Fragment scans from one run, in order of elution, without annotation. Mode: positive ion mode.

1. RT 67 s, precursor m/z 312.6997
BIG PEAKS, > 50 %: [275.0173	293.0132]
MID-SIZE PEAKS, 10–50 %: [246.9805	253.0234	275.9774	295.1513]
SMALL PEAKS, ≤ 10 %: [135.0746	160.9654	199.9247	224.9903	243.1157	245.2093	251.1891	257.1747	293.7409	294.0460]

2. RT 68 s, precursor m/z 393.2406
BIG PEAKS, > 50 %: [268.1180]
MID-SIZE PEAKS, 10–50 %: [224.1116	241.1314	251.1921	265.2526	267.0963	269.1394	297.2253	335.1850	373.9473	375.0984	375.4023]
SMALL PEAKS, ≤ 10 %: [112.9322	155.0227	163.1995	166.9566	183.2024	227.1463	239.0533	249.1079	253.0850	279.8353	304.1140	304.9993	310.1805	323.2607	327.9593	333.0560	333.2448	371.9705	374.6648	376.0266	377.1285	377.3881	378.0766	385.7715]

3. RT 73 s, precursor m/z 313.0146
BIG PEAKS, > 50 %: [227.1576	267.0662	275.0323	293.0648	294.0686	296.1660]
MID-SIZE PEAKS, 10–50 %: [109.0853	111.0215	121.0219	124.9674	135.0134	146.8714	191.0530	197.0843	211.1469	216.2582	219.1421	225.1467	237.2256	239.0180	241.9436	249.1431	251.0844	253.1473	271.0204	271.8360	276.0530	276.2473	277.1245	279.2352	282.0024	282.1523	285.0213	293.3148	295.0418	295.2615]

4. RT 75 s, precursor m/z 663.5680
BIG PEAKS, > 50 %: [551.2428	607.3495]
MID-SIZE PEAKS, 10–50 %: [495.2508	496.1606	551.4117	552.2471	608.3522]
SMALL PEAKS, ≤ 10 %: [218.1157	331.6780	332.1606	335.1115	480.9906	496.3553	497.1393	504.3030	512.8745	517.8656	553.2402	555.9280	602.8344	606.9285	609.3275	616.7421	618.9197	623.1853	626.7093	645.4178	645.7031	647.3451	659.1079	661.7715]

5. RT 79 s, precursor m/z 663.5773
BIG PEAKS, > 50 %: [551.2310	607.2760]
MID-SIZE PEAKS, 10–50 %: [495.2777	496.0591	552.2412	608.2158	608.5685	646.1329]
SMALL PEAKS, ≤ 10 %: [408.0457	429.5218	439.1158	450.1787	496.3221	542.6863	549.1857	551.4663	552.4470	572.6472	584.4321	603.9368	604.2742	605.2460	607.4532	613.4012	614.1810	618.7250	624.6477	628.7369	641.4937	642.3984	642.6814	644.8472	647.3060	661.9116]

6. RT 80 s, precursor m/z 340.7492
BIG PEAKS, > 50 %: [239.0517	241.0144	247.8369	265.2093	267.0215	281.0804	318.0768	321.0195	322.0936	323.0923]
MID-SIZE PEAKS, 10–50 %: [151.0218	171.1460	174.9280	235.1446	238.1471	267.8772	271.2405	279.2358	283.1065	294.0841	294.7917	296.1780	297.1780	297.9308	298.1222	303.0797	304.2678	309.8967	311.0854	312.0633	314.0300	319.0218	321.8848	323.7742	325.2200	335.2717]

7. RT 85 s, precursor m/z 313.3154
BIG PEAKS, > 50 %: [109.1055	185.0843	225.0800	239.0844	253.1452	257.0897	267.1099	279.0945	293.1315	296.3372]
MID-SIZE PEAKS, 10–50 %: [107.1398	114.0749	123.0638	142.8971	145.1150	151.1471	171.0846	172.1782	173.0753	189.2435	196.0219	198.2403	219.2229	238.0843	241.0527	246.8033	271.0530	275.9595	277.0842	279.3116	284.0458	294.1676	294.9427	296.0887	297.2422	307.9279]

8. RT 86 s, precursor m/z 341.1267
BIG PEAKS, > 50 %: [109.1153	186.8972	241.0217	297.1252	320.9899	322.2894	323.1567	324.0033]
MID-SIZE PEAKS, 10–50 %: [123.1129	135.1078	162.9990	166.0839	171.2116	173.1119	186.1157	201.2094	202.8970	209.2048	217.2717	227.0414	239.0215	243.2385	251.0931	253.0528	255.1396	262.1492	265.1613	266.2378	278.1469	280.2095	281.1782	283.1111	307.1826	311.2038	321.1399	322.8915]

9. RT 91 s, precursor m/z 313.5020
BIG PEAKS, > 50 %: [151.0810	177.9905	225.0891	227.0550	267.0506	279.2330	294.8968	295.1792	295.8712	296.2161	311.8970]
MID-SIZE PEAKS, 10–50 %: [122.9903	125.0584	128.1151	136.1784	137.0530	156.8342	165.8963	183.0839	201.1156	212.1313	221.0219	228.1167	229.1615	233.0220	243.0148	257.3033	263.2407	268.1576	269.9290	277.3344	284.1293	289.8965	294.1478	297.0051]

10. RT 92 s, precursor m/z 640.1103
BIG PEAKS, > 50 %: [196.0099	214.0452	334.1157	500.7406	501.2719	584.6176	592.1940	594.7408	604.1754	609.9451	620.7770	621.3016	621.7882	622.8051]
MID-SIZE PEAKS, 10–50 %: [281.9593	310.0925	327.0530	370.9594	379.2405	428.1815	482.0036	503.1352	503.4323	527.9286	559.2406	573.0532	574.8342	582.4597	591.6165	592.8488	602.8452	603.6942	604.8239	613.1210	620.3182	631.5891]

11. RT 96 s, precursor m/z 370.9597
BIG PEAKS, > 50 %: [111.0953	147.0388	334.0715	351.1721]
MID-SIZE PEAKS, 10–50 %: [128.9836	130.0909	134.9907	157.0218	162.0841	227.0994	240.1467	241.0784	243.0844	245.1599	259.1486	266.0218	269.1740	271.0966	278.0533	286.9593	288.1473	311.0801	323.2985	324.1596	325.9861	333.0873	335.0833	348.9338	351.4359	352.1049	353.0872	354.0536	355.1959	355.9931	357.8655	368.6780]

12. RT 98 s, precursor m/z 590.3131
BIG PEAKS, > 50 %: [334.0896	530.0297	532.1883]
MID-SIZE PEAKS, 10–50 %: [190.8972	316.0532	329.9914	335.1213	379.1895	404.8346	427.0531	458.9597	485.9933	488.0850	491.0219	501.4290	521.7185	527.9600	529.0891	530.1943	531.0365	534.8302	539.6932	543.1338	544.1090	545.2019	549.7716	554.1391	562.7407	564.9910	567.3831	568.8970	570.3083	571.1716	571.8951	573.0219	573.8815]

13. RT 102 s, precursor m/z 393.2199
BIG PEAKS, > 50 %: [268.1218]
MID-SIZE PEAKS, 10–50 %: [148.9690	169.2094	225.1053	227.0022	251.0074	257.1479	265.1230	267.1399	269.1483	278.9285	280.1232	313.9919	317.9945	323.2071	334.0024	336.2040	372.1227	373.1729	375.1203	375.9658	376.2645	377.0844]
SMALL PEAKS, ≤ 10 %: [195.1051	209.0531	211.0858	253.0220	288.0280	295.1620	310.8967	327.9635	329.8978	353.9282	372.7740	375.2872	377.3838]

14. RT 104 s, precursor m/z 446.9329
BIG PEAKS, > 50 %: [408.9541	409.2739	410.3059	416.0343	417.3969	428.0165	430.0826]
MID-SIZE PEAKS, 10–50 %: [164.9902	225.8968	266.2427	270.0844	288.7826	307.0763	310.1787	341.2408	357.8035	373.9286	385.1230	399.9593	400.3081	401.3139	401.7721	402.9020	407.0310	408.1629	409.9590	414.2532	424.2412	425.1693	427.0790	427.7940	428.8034	429.1116	429.3368	436.7358	440.1481]

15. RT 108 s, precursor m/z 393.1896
BIG PEAKS, > 50 %: [268.1864]
MID-SIZE PEAKS, 10–50 %: [134.0608	148.9923	166.9576	173.0815	185.0391	211.0774	227.1382	233.9431	251.0923	265.1545	267.1080	269.1602	270.0692	283.1827	291.1529	306.9688	334.9313	335.1429	352.2054	366.8882	370.9303	373.0793	374.0884	375.1425	376.0378	376.2576	389.9818]
SMALL PEAKS, ≤ 10 %: [161.0929	198.1780	235.9256	320.9905	331.8963	355.0844	361.2722	372.0278]

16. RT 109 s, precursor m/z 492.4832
BIG PEAKS, > 50 %: [334.0939	336.1549]
MID-SIZE PEAKS, 10–50 %: [333.0988	335.1527	474.1167]
SMALL PEAKS, ≤ 10 %: [316.0763	332.1392	338.1743	372.0396	387.3198	413.1165	428.8987	431.0654	432.1866	446.9976	447.9820	474.3000]

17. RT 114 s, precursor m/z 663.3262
BIG PEAKS, > 50 %: [551.2842	607.3063]
MID-SIZE PEAKS, 10–50 %: [495.2262	496.2276	551.4277	552.2516	607.4796	608.2717	645.9692]
SMALL PEAKS, ≤ 10 %: [334.0564	380.2407	382.1727	393.3656	410.6794	429.0558	462.4302	466.1782	475.7405	486.9320	493.8406	503.9402	506.0572	506.3405	543.4252	561.0249	561.4600	573.9906	608.6526	618.0532	621.1468	635.4334	641.3950	642.2733	645.0565	646.2521	653.1249]

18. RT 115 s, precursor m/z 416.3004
BIG PEAKS, > 50 %: [370.0386]
MID-SIZE PEAKS, 10–50 %: [286.0089	298.0026	371.0792	387.9970	388.2744	388.7723	389.2301	389.4322	389.8724	390.3443	391.1057	393.4297	394.0883	397.0226	399.3025	410.7393]
SMALL PEAKS, ≤ 10 %: [256.8658	266.8352	286.8840	296.0634	336.1691	342.3031	344.6827	354.9181	367.1468	374.0217	387.0844	390.6714	392.0845	392.6908	393.0185	395.2783	397.2060	397.4012	398.1162]

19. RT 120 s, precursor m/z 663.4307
BIG PEAKS, > 50 %: [496.2599	551.2307	607.2941]
MID-SIZE PEAKS, 10–50 %: [334.0876	495.2743	552.3099	608.2367	608.4158	617.7751]
SMALL PEAKS, ≤ 10 %: [333.0532	448.2094	449.2317	497.3094	506.1303	524.0222	539.2979	549.2438	571.7089	583.0985	588.6478	593.9288	602.3662	602.7797	604.2821	605.1412	615.8943	617.9684	619.5858	626.3671	632.8878	633.9319	634.7987	644.2374	646.3663	653.4282	654.7441]

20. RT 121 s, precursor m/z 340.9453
BIG PEAKS, > 50 %: [133.1426	135.1452	181.0027	183.0533	199.1170	262.0217	279.1117	297.2175	316.9880	321.0402	322.0518	323.1440]
MID-SIZE PEAKS, 10–50 %: [113.0534	121.0841	157.1100	175.1466	194.8655	235.8660	248.2411	255.0456	257.9310	261.0443	265.0670	282.3286	282.9001	283.1218	284.9909	295.1220	296.9793	298.1154	300.9915	303.9424	314.0844	324.1490	329.8969	336.0532]

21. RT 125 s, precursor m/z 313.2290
BIG PEAKS, > 50 %: [123.1245	145.0594	257.2360	267.1485	295.1429]
MID-SIZE PEAKS, 10–50 %: [133.0846	137.0682	144.1466	151.0751	167.1780	173.1759	185.0532	188.1782	200.0844	217.1782	219.2417	228.0792	229.0219	230.2407	235.0814	238.9903	241.1159	249.1468	252.9284	258.2403	261.0847	288.0860	290.2797	290.7408	291.7356	293.3262	294.1184	295.7738	296.1812	297.8336	307.2910]

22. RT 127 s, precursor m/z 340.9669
BIG PEAKS, > 50 %: [109.1475	227.0348	265.1987	321.2328	323.1027]
MID-SIZE PEAKS, 10–50 %: [132.8966	135.1237	137.0845	143.0819	149.0250	158.9902	161.1681	179.9282	190.9771	203.0159	217.1434	221.1142	229.0850	244.8740	247.1469	266.9592	267.3355	279.1468	281.1351	283.2344	285.0558	296.1775	300.0531	304.3063	305.1210	311.1071	321.9743	322.3038	324.8358	325.1192	336.6779]

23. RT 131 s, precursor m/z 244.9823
BIG PEAKS, > 50 %: [199.0654	201.0839	215.0511	225.0764	227.2061]
MID-SIZE PEAKS, 10–50 %: [133.0845	134.9987	153.9593	157.1166	161.0227	169.0523	171.1779	173.1387	175.1469	186.1990	187.1164	197.0219	202.0530	209.0774	213.9908	216.0731	217.0815	221.7719	226.0822	226.7909]
SMALL PEAKS, ≤ 10 %: [121.1072	143.0204	183.0522	189.1455	217.1953	228.9584]

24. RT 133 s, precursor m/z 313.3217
BIG PEAKS, > 50 %: [165.0475	167.1590	239.0696	295.1773]
MID-SIZE PEAKS, 10–50 %: [123.0033	128.9544	141.1468	163.0284	172.2043	180.2206	187.0218	195.0838	203.1149	221.1467	227.0659	240.1618	241.1152	243.1749	250.9619	253.1462	255.9920	257.1608	267.0845	271.1953	272.9590	276.0538	278.0533	284.9276	285.9280	293.3031	293.8028	294.0270	296.8737	297.0927]
SMALL PEAKS, ≤ 10 %: [269.7711]

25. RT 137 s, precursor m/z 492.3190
BIG PEAKS, > 50 %: [334.1231	336.0986]
MID-SIZE PEAKS, 10–50 %: [333.0697	335.1411	337.1106	338.0619]
SMALL PEAKS, ≤ 10 %: [332.1030	385.2796	405.8151	412.3969	421.3149	467.3990	469.4646	470.2100	475.1656	480.3384]

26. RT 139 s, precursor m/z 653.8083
BIG PEAKS, > 50 %: [494.1883]
MID-SIZE PEAKS, 10–50 %: [298.0436	336.1380	338.1464	422.2338	493.0053	493.6043	495.1940	609.7771	634.0223]
SMALL PEAKS, ≤ 10 %: [211.9105	214.1466	286.0238	299.0117	299.9298	304.3297	306.7030	409.9281	416.3258	421.2177	421.4370	448.1595	493.3033	494.8079	521.9597	567.0845	590.3774	591.1785	591.7418	605.8033	607.2639	608.4337	621.6469	629.2554	634.4569	643.9226]

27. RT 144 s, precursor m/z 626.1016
BIG PEAKS, > 50 %: [285.9908	298.0179]
MID-SIZE PEAKS, 10–50 %: [229.9424	245.9552	295.9639	296.9615	304.6759	310.1483	370.0073	388.2649	465.9320	466.1985	467.2221	468.2259	566.9287	607.8129	615.9595]
SMALL PEAKS, ≤ 10 %: [285.0416	286.7969	305.9496	324.3057	360.8992	389.2542	394.9674	466.8705	469.2361	469.5559	470.5219	505.0246	512.9595	551.6373	552.0547	578.7455	585.3722	589.6732	606.6797]

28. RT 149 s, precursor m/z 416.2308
BIG PEAKS, > 50 %: [370.0227	388.0834	389.0840]
MID-SIZE PEAKS, 10–50 %: [269.9269	285.9523	286.9657	298.0216	370.9995	387.2405	387.6888	388.3725	389.3141	389.8429	390.4557	390.7006	393.3952	397.2281	407.4300]
SMALL PEAKS, ≤ 10 %: [230.0262	299.1418	304.7904	307.9316	311.1161	368.9925	369.6999	371.4499	390.0929	390.2532	391.2225	392.1223	393.9257	394.8177	396.9825	397.8320	398.1788	414.2115]

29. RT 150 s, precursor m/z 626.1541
BIG PEAKS, > 50 %: [285.9564	298.0166	369.8964	580.6595]
MID-SIZE PEAKS, 10–50 %: [296.0843	305.8531	330.2831	353.1621	366.0909	368.0951	388.1361	448.9598	451.8360	462.9924	466.3346	467.1636	468.3033	501.9284	518.8029	540.0861	545.9597	562.8876	564.7722	571.2094	571.7448	579.1891	579.9619	581.7620	585.1019	586.6219	601.6487	607.0537	607.2375	607.4929	607.8420	609.8251]

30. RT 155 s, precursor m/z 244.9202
BIG PEAKS, > 50 %: [215.0944]
MID-SIZE PEAKS, 10–50 %: [161.0671	201.0773	212.1469	225.0974	227.0836]
SMALL PEAKS, ≤ 10 %: [119.9933	134.9594	175.1635	181.9596	186.0390	186.2185	189.0570	197.9908	199.1349	200.1316	209.1371	216.9790	221.8975	226.1648]

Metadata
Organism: Fungi
MS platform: amaZon X
Preparation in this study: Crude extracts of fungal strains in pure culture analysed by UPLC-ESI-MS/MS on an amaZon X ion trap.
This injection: setting: root endosphere isolate; method: UPLC-ESI-MS/MS, amaZon X; material: crude extract of pure fungal culture
Data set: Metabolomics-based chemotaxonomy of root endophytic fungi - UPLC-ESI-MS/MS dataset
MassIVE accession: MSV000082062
